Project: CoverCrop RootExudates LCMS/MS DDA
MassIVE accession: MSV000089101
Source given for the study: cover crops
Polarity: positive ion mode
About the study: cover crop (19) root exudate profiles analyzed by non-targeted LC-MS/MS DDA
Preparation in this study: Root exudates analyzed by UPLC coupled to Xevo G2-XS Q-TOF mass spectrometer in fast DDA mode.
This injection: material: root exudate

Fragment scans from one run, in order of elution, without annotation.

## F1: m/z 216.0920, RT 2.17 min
- 74.0239:999
- 88.0396:806
- 83.0864:538
- 116.0350:288
- 70.0284:164
- 55.0517:83
- 55.0563:79
- 134.0504:75
- 134.0418:57
- 84.0860:24
- 158.0935:24
- 98.0644:23
- 182.0856:21

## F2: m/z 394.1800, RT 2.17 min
- 244.1546:999
- 376.1968:167
- 226.1448:125
- 245.1575:81
- 262.1656:45
- 358.1904:35
- 245.1675:32
- 214.1426:23
- 112.1123:20

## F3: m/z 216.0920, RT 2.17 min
- 74.0244:999
- 88.0399:909
- 83.0857:427
- 70.0291:213
- 116.0357:200
- 134.0464:159
- 55.0535:157
- 55.0582:70
- 144.0457:23

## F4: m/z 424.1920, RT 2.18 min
- 244.1547:999
- 406.2075:477
- 245.1589:104
- 407.2114:70
- 226.1442:47
- 112.1131:36

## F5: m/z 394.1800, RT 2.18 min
- 244.1548:999
- 376.1985:137
- 226.1445:125
- 245.1575:82
- 214.1464:33
- 262.1661:31
- 227.1462:21

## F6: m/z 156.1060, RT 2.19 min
- 111.0439:999
- 111.0534:191
- 83.0116:131
- 103.0535:102
- 109.0285:100
- 130.0647:83
- 128.0683:83
- 55.0604:67
- 74.0667:51
- 85.0296:45
- 139.0312:42
- 74.0592:40
- 117.0574:40
- 72.0551:38
- 129.0409:38
- 109.0343:36
- 116.0572:36
- 74.9333:34
- 96.0440:34
- 72.9378:33
- 115.0532:33
- 127.0491:33

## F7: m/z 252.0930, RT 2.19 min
- 149.0227:999
- 193.0493:165
- 194.0549:45
- 111.0555:41
- 107.0724:36
- 121.0284:36
- 111.0778:35
- 91.0566:35
- 150.0253:33
- 223.1422:31
- 193.0635:29
- 125.0676:28
- 112.1183:27
- 120.0465:26
- 107.0650:25
- 111.0852:23
- 117.0638:22
- 177.1048:22
- 150.0340:21
- 235.1466:21

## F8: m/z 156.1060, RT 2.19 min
- 111.0448:999
- 130.0657:112
- 83.0104:105
- 116.0506:85
- 65.0373:58
- 99.0089:53
- 103.0583:46
- 86.0468:45
- 74.0617:42
- 85.0299:40
- 141.0862:39
- 154.0760:38
- 128.0603:36
- 127.0848:35
- 129.0541:35
- 114.0978:32
- 67.0559:29
- 127.0536:28
- 154.0667:27
- 83.0867:24
- 109.0727:24
- 68.0620:23

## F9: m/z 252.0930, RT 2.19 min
- 149.0237:999
- 193.0508:365
- 149.0318:163
- 150.0283:108
- 147.0943:43
- 153.0779:38
- 120.0870:37
- 120.0784:34
- 121.0277:33
- 123.0534:31
- 124.0687:31
- 111.0574:27
- 133.0624:25
- 146.0909:23
- 135.0556:22
- 118.0619:22
- 121.0381:22
- 154.1239:22
- 141.0685:21

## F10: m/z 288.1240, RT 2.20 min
- 112.1127:999
- 127.0398:550
- 189.0511:222
- 245.1476:160
- 144.0795:158
- 146.0433:158
- 130.0716:137
- 127.0531:135
- 145.0615:132
- 173.1154:130
- 128.0366:128
- 95.0669:113
- 114.0171:100
- 227.1366:90
- 82.0271:90
- 143.0448:88
- 108.0809:87
- 113.1152:79
- 100.0410:76
- 173.1033:76
- 272.1300:74
- 146.0502:74

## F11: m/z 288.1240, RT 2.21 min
- 112.1126:999
- 127.0388:481
- 143.0475:359
- 100.0390:262
- 144.0819:246
- 146.0464:223
- 189.0483:159
- 145.0562:158
- 227.1382:157
- 88.0438:139
- 61.0489:122
- 113.1154:111
- 128.0334:109
- 145.0681:108
- 120.0856:98
- 212.0863:92
- 209.1289:89
- 127.0525:84
- 159.1005:84
- 100.0452:84
- 170.0957:83
- 160.1061:81

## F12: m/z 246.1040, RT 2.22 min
- 112.1170:999
- 83.0861:619
- 128.0338:515
- 112.1107:464
- 164.0550:413
- 228.1638:293
- 128.0446:213
- 117.0157:179
- 146.0888:157
- 113.1198:123
- 98.0978:121
- 118.0498:107
- 84.0499:93
- 148.1072:86
- 91.0529:85
- 174.0918:82
- 184.1401:79
- 158.0892:73
- 218.0825:68
- 159.0960:67
- 70.0648:66
- 200.1096:66
